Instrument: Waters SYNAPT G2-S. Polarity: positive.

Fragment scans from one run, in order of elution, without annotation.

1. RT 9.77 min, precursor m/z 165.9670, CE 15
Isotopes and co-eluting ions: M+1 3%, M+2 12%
108.9063=999 122.9954=883 123.0128=704 125.1491=622 105.8895=606 112.1006=590 114.8446=573 125.1372=557 103.8784=508 110.1403=505 150.1878=475 124.9813=474 134.9359=459 144.1378=442 153.0484=442 100.0977=438 136.9996=422 134.9302=410 102.8508=393 126.1114=393 106.9901=360 109.0750=360 113.8576=360 140.0634=360 129.9261=344 104.8786=328 119.8718=327 130.0402=295

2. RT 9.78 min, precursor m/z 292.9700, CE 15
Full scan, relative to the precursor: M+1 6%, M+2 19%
165.9677=999 280.2692=378 239.1985=284 250.9641=208 133.0909=175 277.2820=153 182.1219=148 189.1832=148 122.0254=146 187.1457=137 194.1175=126 230.1720=93 111.0320=82 180.9587=82 225.1491=82 230.1342=82 276.9800=82 109.0409=77

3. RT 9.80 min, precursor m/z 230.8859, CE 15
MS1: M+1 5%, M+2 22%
123.9146=999 151.0424=793 172.0838=793 121.9144=580 127.0274=529 123.1058=470 132.8831=470 102.0202=441 188.8959=441 213.1022=441 173.8126=411

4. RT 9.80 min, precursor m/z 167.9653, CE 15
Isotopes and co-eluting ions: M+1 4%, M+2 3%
113.3926=999

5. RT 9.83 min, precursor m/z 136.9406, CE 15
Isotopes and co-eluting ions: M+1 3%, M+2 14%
129.8696=999 110.0726=805 111.0333=721 102.0881=652 120.0265=638 116.1142=597 129.0038=597 126.8994=569 131.1367=568 131.8835=513 134.9600=513 107.9051=458 117.9836=416 102.8607=416 128.1456=414 106.0933=402 108.8664=389 134.1117=389 132.8608=361 131.8334=360 127.9551=347 101.9648=333 106.9430=305 130.0850=291 100.8932=278 115.8385=264 120.0416=264 121.9370=236

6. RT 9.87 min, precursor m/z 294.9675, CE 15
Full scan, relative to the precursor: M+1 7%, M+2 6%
248.9890=999 234.9735=167 281.0491=154 205.0145=142 154.0511=136 136.0650=123 146.9075=86

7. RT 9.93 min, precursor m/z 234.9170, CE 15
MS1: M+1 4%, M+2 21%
152.9680=999 114.9317=863 168.0106=863 181.0609=681 152.8444=636

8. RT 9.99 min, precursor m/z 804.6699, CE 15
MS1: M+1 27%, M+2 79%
176.8758=999 314.7872=419 412.7643=247 178.8738=134 452.6992=113 316.7859=106 414.7605=80 370.7535=59 510.7376=59 454.6960=46 608.7168=27 468.7260=21 512.7437=20 590.6108=20 550.6678=16 468.7381=15 550.6830=15 510.7504=14 510.6625=14 136.9402=11 592.6063=10 413.7601=10 566.7141=10 315.7912=10

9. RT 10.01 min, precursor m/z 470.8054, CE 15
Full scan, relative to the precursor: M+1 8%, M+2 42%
176.8758=999 178.8737=236 177.8813=15 180.8714=11

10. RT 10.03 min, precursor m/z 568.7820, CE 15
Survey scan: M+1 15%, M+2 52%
176.8757=999 178.8741=200 316.7846=13 177.8797=11

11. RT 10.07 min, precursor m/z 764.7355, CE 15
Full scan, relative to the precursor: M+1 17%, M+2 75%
176.8760=999 178.8742=202 314.7864=72 412.7646=30 316.7868=23 372.8217=23 372.8314=21 330.8181=20 510.7415=19 370.7543=17 372.7518=17 590.6157=16 311.7687=15 177.8785=14 374.8337=12

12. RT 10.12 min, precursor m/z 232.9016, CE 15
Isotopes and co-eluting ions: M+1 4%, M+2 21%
222.0129=999 186.1605=692 167.7932=661 158.9729=645 103.0737=615 123.0329=599 190.1313=584 137.9786=553 202.0553=492 156.8996=461 111.9481=446 218.8115=415 194.8463=399 203.1611=384 136.1697=369 170.0024=369 192.0831=369 176.1268=353 188.9855=353 125.9629=338 121.0512=323 140.1107=323 174.0959=307 191.0946=307 221.0713=304 203.1338=292 185.0130=288 107.0416=261

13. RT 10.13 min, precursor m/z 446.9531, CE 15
387.9716=999 176.8723=859 264.1586=819 419.9459=739 178.8737=499 237.0855=499 134.9456=454 245.9961=432 176.0778=328 279.9532=305 330.8961=305 382.9934=302 266.0497=298 389.9635=283 119.0763=276 176.8788=265 348.8812=253 179.0491=246 231.9900=246 386.2325=246 296.1546=238 360.0359=238 163.9518=231 214.0918=231 252.8111=231 365.9777=231 419.9301=222 154.0966=216

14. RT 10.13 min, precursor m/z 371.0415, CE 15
136.0624=999 176.8757=513 178.8746=80 119.0365=68 137.0662=54 172.0436=34 200.0390=32 137.0605=23 178.8704=22 158.0294=17 355.2061=15 216.9252=14 137.0712=13 120.0108=13 146.8347=13 154.0326=11 174.0394=11 101.0078=11 114.0391=10 116.0174=10 130.0347=10 127.0224=10

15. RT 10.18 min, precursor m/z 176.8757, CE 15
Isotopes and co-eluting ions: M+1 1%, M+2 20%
126.0950=999 120.9068=977 117.9535=955 172.1182=843 117.0559=621 105.0668=618 145.8934=555 176.8786=533 103.8963=488 124.1554=488 110.0960=466 122.0425=349 107.8945=333 163.8877=333

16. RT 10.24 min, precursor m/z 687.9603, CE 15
176.8783=999 221.0821=220 592.2140=213 477.0669=183 687.9507=182 687.9704=181 344.0177=180 371.9739=173 207.0270=159 110.0721=155 431.0831=152 344.4022=150 644.1815=147 136.0417=145 343.0081=142 243.1032=124 315.1391=119 437.9670=119 361.0742=115 569.3433=115 575.0299=115 430.0850=103 493.1080=101 343.0200=100 316.0123=98 368.7372=96 570.2258=94 645.1914=94

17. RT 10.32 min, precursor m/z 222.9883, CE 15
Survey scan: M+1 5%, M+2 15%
175.8572=999 121.0062=982 142.1244=982 153.8824=833 183.2139=766 208.1222=749 213.8154=749 205.1364=733 194.8095=716 150.1360=666 214.0119=666 164.0669=649 172.9357=649 206.1836=649 152.0658=633 107.0611=566 115.8784=566 115.9480=566 126.1251=566 147.8307=566 181.0591=533 206.2410=516 121.0622=500 165.1018=500 159.9958=483 137.9501=466 138.0689=450 146.8571=450

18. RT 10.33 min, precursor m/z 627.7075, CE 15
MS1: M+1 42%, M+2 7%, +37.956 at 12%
248.8962=999 222.9858=456 458.8242=387 208.9749=369 206.8864=286 325.0205=285 627.7006=242 461.0391=241 222.9934=158 258.8290=142 269.1276=140 284.8367=139 126.0379=127 445.0682=127 129.1035=121 602.2684=121 208.9685=119 280.9967=114 461.0295=112 458.8348=110 190.8885=110 209.0122=110 397.8578=110 423.9796=110 183.1517=108 611.2027=104 138.1248=102 315.0957=98

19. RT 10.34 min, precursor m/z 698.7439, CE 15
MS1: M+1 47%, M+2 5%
698.7429=999 419.9376=173 283.1840=136 198.1209=113 419.9489=112 136.0650=105 155.0874=103 171.1983=99 139.0500=91 670.3127=89 658.3848=86 684.2447=86 594.2183=83 275.1081=80 129.1020=78 215.1388=77 317.1930=77 413.0745=75 504.2869=75 260.1430=74 395.2021=74 421.9432=72 663.3624=70 665.2536=69 691.3705=69 263.9350=67 596.0472=67 675.3524=66

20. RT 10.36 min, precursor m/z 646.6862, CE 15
514.0519=999 302.0460=562 136.0610=375 108.0445=333 400.0173=306 302.0369=301 514.0409=282 320.0530=274 463.0432=192 528.2637=180 222.9855=148 124.0407=139 206.8861=138 461.0356=136 108.0412=126 524.0777=108 562.6521=108 404.1621=97 222.9919=96 241.0801=90 435.9823=86 496.2125=86 204.0667=84 246.9350=84 416.0738=80 250.0894=79 474.9352=78 590.4166=78

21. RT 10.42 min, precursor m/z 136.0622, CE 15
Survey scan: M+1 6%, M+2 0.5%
119.0360=999 136.0611=581 109.0426=390

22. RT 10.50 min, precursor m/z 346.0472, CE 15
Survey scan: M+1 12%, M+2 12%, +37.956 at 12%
136.0619=999 137.0654=156 330.0817=154 127.0316=113 118.0696=103 107.0506=88 285.1173=81 144.0775=69 225.9693=67 189.9102=65 123.0783=64 144.0460=63 107.0912=61 243.0228=58 123.0834=57 191.0997=55 258.1557=55 290.2246=55 328.9563=55 123.0197=50 130.0520=50 174.0085=50 121.0652=47 126.1289=47 128.0373=47 169.0620=47 153.0349=44 246.0492=44

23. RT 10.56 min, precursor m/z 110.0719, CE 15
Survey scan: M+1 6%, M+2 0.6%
110.0713=999

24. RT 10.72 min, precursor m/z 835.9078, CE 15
835.9001=999 835.9161=616 663.8328=237 281.0502=218 357.0691=201 282.0523=170 504.1214=159 343.0128=157 762.4259=157 283.0468=151 804.9120=141 120.0818=134 779.7732=134 715.8671=127 819.8102=126 243.9479=123 171.0797=123 738.3405=121 431.0912=120 705.5690=120 491.0310=117 655.3394=116 345.1734=115 169.0979=114 226.1183=114 476.2278=114 751.1760=112 147.0675=112

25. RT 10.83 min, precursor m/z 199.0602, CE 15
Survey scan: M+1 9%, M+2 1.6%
161.0923=999 162.0772=595 183.0816=574 125.0816=510 167.0719=446 184.0965=361 123.0560=352 142.0650=319 171.9242=319

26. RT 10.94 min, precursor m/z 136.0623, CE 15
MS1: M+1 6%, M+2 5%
119.0362=999 136.0610=224

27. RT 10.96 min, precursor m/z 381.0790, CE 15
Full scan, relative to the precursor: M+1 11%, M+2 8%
381.0811=999 104.1074=645 122.0219=633 381.0752=522 126.0580=378 133.0753=357 148.0934=341 136.0599=325 196.9661=309 112.0381=294 318.8790=283 334.9200=278 214.0268=267 355.2070=257 183.1159=252 216.1005=231 290.0477=231 356.7076=231 186.0418=227 164.0709=225 181.0630=220 150.0678=219 216.8234=215 107.0733=210 179.9474=210 158.9513=205 188.0574=205 297.1025=205

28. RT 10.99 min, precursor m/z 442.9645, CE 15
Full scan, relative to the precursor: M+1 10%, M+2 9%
136.0641=999 442.9624=618 241.1284=313 137.0621=294 211.0932=271 362.9907=269 152.0581=267 184.0595=229 150.0806=224 174.0273=224 312.9254=224 265.0245=196 317.1172=192 155.0338=178 138.0530=164 169.0955=164 217.0644=164 262.1266=164 299.1162=164 184.0777=154 211.2234=150 274.1125=150 330.9268=150 387.0856=150 402.3907=150 147.0945=145 164.0014=136 312.3055=136

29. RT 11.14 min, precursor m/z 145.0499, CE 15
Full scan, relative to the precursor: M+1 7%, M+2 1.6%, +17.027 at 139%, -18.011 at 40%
129.0768=999

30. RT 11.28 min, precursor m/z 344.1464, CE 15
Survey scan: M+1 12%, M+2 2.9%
136.0624=999 119.0358=67

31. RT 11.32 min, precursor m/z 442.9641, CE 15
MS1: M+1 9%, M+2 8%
185.0976=999 127.0346=987 186.1051=918 126.0257=377 442.9600=353 199.1075=245 139.0576=236 164.0835=220 124.9986=214 116.0745=210 402.9894=210 208.0601=204 161.8624=185 175.1176=185 140.0735=182 248.0916=182 326.0909=178 163.0930=176 188.1067=167 246.1013=167 282.0807=167 397.0229=167 152.0569=163 154.0847=163 248.9328=159 148.0606=154 351.1364=153 167.0850=152

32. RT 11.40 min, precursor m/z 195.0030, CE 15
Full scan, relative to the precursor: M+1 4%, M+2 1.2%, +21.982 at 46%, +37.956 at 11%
151.0594=999 138.9486=841 151.0925=669 122.0977=657 152.0630=605 125.1098=578 139.0325=526 164.0803=526 138.0585=500 179.0449=470 109.0539=421 109.9548=394 176.9881=394 166.0635=368 151.0868=322

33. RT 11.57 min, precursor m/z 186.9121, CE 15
186.9107=999 100.0742=443 100.0776=359 144.1114=302 117.9912=138

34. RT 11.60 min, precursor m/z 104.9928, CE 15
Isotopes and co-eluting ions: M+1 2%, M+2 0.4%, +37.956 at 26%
103.1204=999 102.3758=580 100.2450=567 102.6815=500 102.6525=338 102.0445=283 100.4566=257

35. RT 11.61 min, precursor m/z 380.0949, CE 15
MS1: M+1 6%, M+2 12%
128.9538=999 218.9402=268 186.9102=213 164.9293=142 340.8826=140 206.9404=107 124.9394=84 164.9341=77 116.9931=31 228.9256=30 219.9432=25 234.9165=25 228.9190=22 286.9866=21 286.9933=19 124.9350=19 130.9590=16 216.1183=16 220.9493=16 165.9387=15 129.9599=14 169.9832=14 260.9486=12 292.8709=12

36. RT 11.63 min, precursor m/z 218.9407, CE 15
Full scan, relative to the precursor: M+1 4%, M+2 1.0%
140.8351=999 134.0803=298 132.0463=246 190.1644=246 159.0821=244

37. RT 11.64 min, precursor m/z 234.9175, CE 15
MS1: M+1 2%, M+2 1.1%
128.9539=999 164.9336=149 193.1135=63 139.0847=47 123.0852=44 146.0756=40 131.0026=38 137.0202=37 220.2068=37 193.1052=34 121.0786=32 193.1324=30 145.0586=25 179.9688=23

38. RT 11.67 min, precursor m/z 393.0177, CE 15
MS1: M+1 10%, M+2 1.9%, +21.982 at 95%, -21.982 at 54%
181.0098=999 142.9487=752 256.9805=503 124.9380=289 159.0276=209 393.0146=98 128.9545=83 291.0707=80 182.0113=60 186.9139=47 182.0158=41 257.9814=34 238.9670=31 196.9585=30 238.9740=29 137.0214=20 160.0311=18 274.9132=14 144.9535=13 164.9322=12 314.9086=11 181.1950=11 228.9273=11 182.0049=11

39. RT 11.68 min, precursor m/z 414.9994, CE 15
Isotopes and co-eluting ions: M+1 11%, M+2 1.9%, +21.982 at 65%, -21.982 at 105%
181.0099=999 313.0521=396 164.9306=373 128.9541=263 414.9992=144 202.9913=108 314.0543=48 182.0115=47 142.9468=25 124.9376=24 278.9615=24 186.9115=18 142.9512=13 144.9268=13 256.9775=13 396.9823=12 292.8803=10

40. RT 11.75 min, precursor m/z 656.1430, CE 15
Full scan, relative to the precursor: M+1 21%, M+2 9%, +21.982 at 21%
467.1360=999 211.9967=592 656.1418=545 468.1393=161 347.0940=56 407.1154=50 296.0163=49 128.9540=48 213.9942=35 305.0825=31 181.9866=30 152.9610=26 469.1455=22 288.8578=21 126.9430=19 296.0228=18 469.1361=16 164.9308=13 288.8651=13 332.0341=12 212.9965=11 169.9889=11 169.9827=10 305.0901=10

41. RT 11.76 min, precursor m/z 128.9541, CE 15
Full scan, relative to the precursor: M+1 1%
128.9553=999 128.9512=658

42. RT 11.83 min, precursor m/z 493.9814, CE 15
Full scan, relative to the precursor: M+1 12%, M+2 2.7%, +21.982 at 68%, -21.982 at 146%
374.0228=999 392.0338=225 375.0252=145 124.9384=104 164.9301=101 475.9747=73 493.9803=67 290.0865=63 142.9481=63 244.8972=59 128.9539=57 256.9804=55 358.9319=37 186.9135=37 180.0259=36 238.9686=35 475.9649=30 144.9289=29 393.0436=23 202.9915=22 305.0865=19 436.9825=19 226.8831=17 414.0107=16 317.0794=15 226.8889=14 305.0761=14 414.0205=14

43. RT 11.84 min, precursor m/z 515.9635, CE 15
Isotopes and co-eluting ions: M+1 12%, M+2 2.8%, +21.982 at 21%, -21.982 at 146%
164.9306=999 414.0135=182 266.8786=174 238.9693=154 515.9592=112 186.9119=85 202.9912=81 180.0263=62 497.9551=59 128.9544=58 414.0266=37 372.0219=28 124.9374=26 281.9680=26 254.0497=25 350.0309=24 415.0186=23 376.7443=22 380.9037=20 283.2490=19 436.9754=17 148.9349=16 355.0596=16 191.0397=16 370.9558=15 436.9878=15 104.9944=15 312.0688=15

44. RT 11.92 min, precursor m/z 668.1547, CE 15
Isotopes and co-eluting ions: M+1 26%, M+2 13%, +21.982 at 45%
539.1124=999 122.0717=441 395.0596=332 540.1151=233 288.0644=207 363.0880=207 297.0839=203 668.1519=151 541.1102=134 459.1459=126 521.1038=104 152.0571=89 315.0933=70 441.1380=56 275.0505=56 123.0804=54 345.0793=54 396.0626=51 300.1108=50 110.0715=46 123.0756=45 149.0823=44 114.0384=41 235.1049=41 224.0135=39 361.0690=38 145.0605=37 185.0391=36

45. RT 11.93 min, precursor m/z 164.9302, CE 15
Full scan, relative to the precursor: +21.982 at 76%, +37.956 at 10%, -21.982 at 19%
119.0381=999 134.0334=714 149.0663=595 164.9324=476 136.0894=404 149.0253=357

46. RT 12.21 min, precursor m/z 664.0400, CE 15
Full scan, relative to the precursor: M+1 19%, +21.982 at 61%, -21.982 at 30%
314.9639=999 450.0183=777 334.0307=312 136.0626=252 330.0593=211 437.1544=172 200.9326=162 266.9429=138 312.0500=137 296.9546=106 315.9684=82 119.0117=82 566.1962=72 352.0422=70 428.0368=66 451.0156=59 120.9661=57 198.9761=56 293.1009=53 214.0722=49 107.0098=47 212.9342=46 231.0435=44 664.0350=41 432.0082=41 232.0788=40 184.0977=32 147.0923=29

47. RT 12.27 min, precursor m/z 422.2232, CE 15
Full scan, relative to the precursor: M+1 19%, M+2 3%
302.1813=999 203.1507=229 422.2237=162 158.0938=136 284.1723=135 303.1857=116 116.0723=112 386.2011=72 142.9489=57 158.1305=55 191.1184=48 112.0883=47 275.1746=46 215.1025=45 186.1256=43 303.1762=37 260.1685=35 260.1747=35 304.1866=34 129.1018=34 158.0888=32 153.0656=31 296.1595=31 229.1282=28 380.2148=27 164.9308=26 137.0713=24 293.1222=24

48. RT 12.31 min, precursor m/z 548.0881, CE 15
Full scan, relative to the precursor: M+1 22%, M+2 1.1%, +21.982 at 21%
136.0624=999 312.0487=216 437.1520=213 334.0299=211 330.0582=191 293.0984=125 200.9329=114 315.0803=112 459.1329=112 432.0070=99 314.9636=91 137.0656=71 216.9871=71 428.0337=70 214.0726=69 486.1070=63 177.0331=62 296.9539=60 231.0442=56 413.0580=53 347.0805=52 395.0460=52 142.0870=50 288.0646=47 357.0652=46 261.1273=42 130.0503=41 131.0460=37

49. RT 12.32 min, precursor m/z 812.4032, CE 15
812.4036=999 129.0669=139 120.0819=129 760.9988=117 129.1028=112 226.1198=94 809.3886=91 110.0719=88 102.0562=88 774.4947=87 302.8778=78 809.5911=77 809.5739=66 121.0834=65 809.0096=60 795.3900=59 209.0899=59 783.3944=58 783.9695=57 783.6351=56 808.7922=56 807.2573=54 805.9600=54 314.9653=52 598.6208=52 756.7698=52 370.1520=51 311.1385=51

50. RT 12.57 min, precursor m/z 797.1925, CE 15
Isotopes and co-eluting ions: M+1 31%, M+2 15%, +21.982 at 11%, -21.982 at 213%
797.1933=999 443.0654=435 572.1069=306 677.1489=277 753.2025=263 506.0987=205 527.1571=169 633.1605=135 668.1437=131 504.1175=113 299.0109=113 360.0686=97 377.0515=90 278.0740=85 573.1057=72 362.0482=71 524.0963=70 386.0443=66 444.0710=61 317.0235=61 678.1455=58 233.0018=57 528.1224=57 735.1938=55 251.0643=54 572.1199=53 362.0384=52 615.1492=52

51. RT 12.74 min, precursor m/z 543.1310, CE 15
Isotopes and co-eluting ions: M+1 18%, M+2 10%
543.1310=999 542.1463=14
